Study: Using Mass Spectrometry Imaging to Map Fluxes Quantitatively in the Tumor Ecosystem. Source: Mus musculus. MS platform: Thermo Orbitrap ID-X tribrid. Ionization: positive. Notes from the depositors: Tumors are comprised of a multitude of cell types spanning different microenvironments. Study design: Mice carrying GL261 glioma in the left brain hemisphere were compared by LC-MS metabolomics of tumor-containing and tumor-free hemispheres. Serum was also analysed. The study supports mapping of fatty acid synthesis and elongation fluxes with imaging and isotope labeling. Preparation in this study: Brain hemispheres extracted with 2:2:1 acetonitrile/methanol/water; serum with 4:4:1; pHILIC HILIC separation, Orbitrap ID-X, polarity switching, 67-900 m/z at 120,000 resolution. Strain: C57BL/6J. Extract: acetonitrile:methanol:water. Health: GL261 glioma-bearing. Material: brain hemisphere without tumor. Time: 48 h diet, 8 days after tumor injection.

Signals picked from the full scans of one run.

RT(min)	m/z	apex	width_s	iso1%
10.70	124.039	3.6e3	78	-
10.70	530.903	3.6e3	72	-
10.70	629.838	3.0e3	25	-
10.74	130.159	1.5e4	82	-
10.74	93.040	7.8e3	41	-
10.74	314.915	7.0e3	211	-
10.74	95.060	6.4e3	19	-
10.74	116.143	4.7e3	12	-
10.77	91.054	7.1e3	19	-
10.80	236.934	7.1e3	12	-
10.80	374.909	5.0e3	16	-
10.83	121.086	9.5e3	27	-
10.83	190.107	8.5e3	18	-
10.83	123.100	6.0e3	14	-
10.83	184.073	5.9e3	12	-
10.83	86.060	5.5e3	25	-
10.83	112.087	3.7e3	37	-
10.87	158.154	8.3e3	25	-
10.87	83.060	7.5e3	39	-
10.87	113.107	5.5e3	12	-
10.87	110.071	5.2e3	12	-
10.87	88.076	4.5e3	8	-
10.87	109.076	3.8e3	43	-
10.87	111.055	3.6e3	33	-
10.87	397.993	2.8e3	27	-
10.90	98.984	3.6e4	188	-
10.90	178.975	1.3e4	12	-
10.90	87.044	8.0e3	14	-
10.90	99.055	4.9e3	33	-
10.90	575.828	2.6e3	25	-
10.93	146.980	6.7e4	29	-
10.93	147.112	1.5e4	8	-
10.93	150.055	5.5e3	14	-
10.93	792.747	5.2e3	78	-
10.96	114.091	7.1e3	14	-
10.96	123.040	5.0e3	18	-
11.00	137.060	6.6e4	29	7
11.00	152.071	3.6e4	41	12
11.00	87.044	8.8e3	8	-
11.00	100.024	3.3e3	68	-
11.00	238.935	2.6e3	121	-
11.03	154.086	2.0e4	35	-
11.03	84.081	1.3e4	18	-
11.03	88.076	4.7e3	10	-
11.03	126.066	3.1e3	31	-
11.06	147.113	6.3e4	14	6
11.06	130.086	2.6e4	14	-
11.06	214.927	5.5e3	41	-
11.06	163.133	4.3e3	23	-
11.06	139.018	4.1e3	23	-
11.06	614.807	3.6e3	57	-
11.06	125.107	3.4e3	125	-
11.06	129.102	3.3e3	29	-
11.06	323.077	3.3e3	14	-
11.06	142.086	2.6e3	29	-
11.06	522.986	2.5e3	10	-
11.09	146.980	6.3e4	12	-
11.09	91.054	1.8e4	25	-
11.09	190.107	9.8e3	27	-
11.09	112.051	9.5e3	23	-
11.09	499.041	8.4e3	14	-
11.09	131.118	7.2e3	8	-
11.09	86.060	5.1e3	31	-
11.09	93.045	4.7e3	51	-
11.09	345.059	4.5e3	12	-
11.09	101.071	3.6e3	53	-
11.09	132.965	2.7e3	68	-
11.13	173.477	1.2e4	23	-
11.13	123.100	6.0e3	20	-
11.13	214.099	3.1e3	16	-
11.16	156.077	6.0e3	18	-
11.16	236.934	6.0e3	16	-
11.16	188.070	5.6e3	18	-
11.16	128.071	4.1e3	31	-
11.16	521.023	4.0e3	14	-
11.16	456.853	3.0e3	121	-
11.16	202.228	2.9e3	39	-
11.19	81.045	4.5e4	31	-
11.19	130.109	8.9e3	16	-
11.19	89.060	7.5e3	35	-
11.19	141.051	7.0e3	29	-
11.19	103.075	6.6e3	33	-
11.19	100.076	6.3e3	29	-
11.19	191.091	6.2e3	41	-
11.19	95.060	5.3e3	12	-
11.19	317.015	5.1e3	223	-
11.19	213.095	4.7e3	68	-
11.19	104.107	4.3e3	25	-
11.19	111.092	4.2e3	12	-
11.19	100.039	2.5e3	43	-
11.22	74.096	6.8e4	27	-
11.22	87.044	8.5e3	20	-
11.22	114.091	7.5e3	12	-
11.22	157.028	5.5e3	35	-
11.22	113.071	4.7e3	49	-
11.22	173.081	4.2e3	20	-
11.22	252.144	2.6e3	96	-
11.26	116.143	4.3e3	16	-
11.26	199.987	4.0e3	35	-
11.26	148.060	3.7e3	100	-
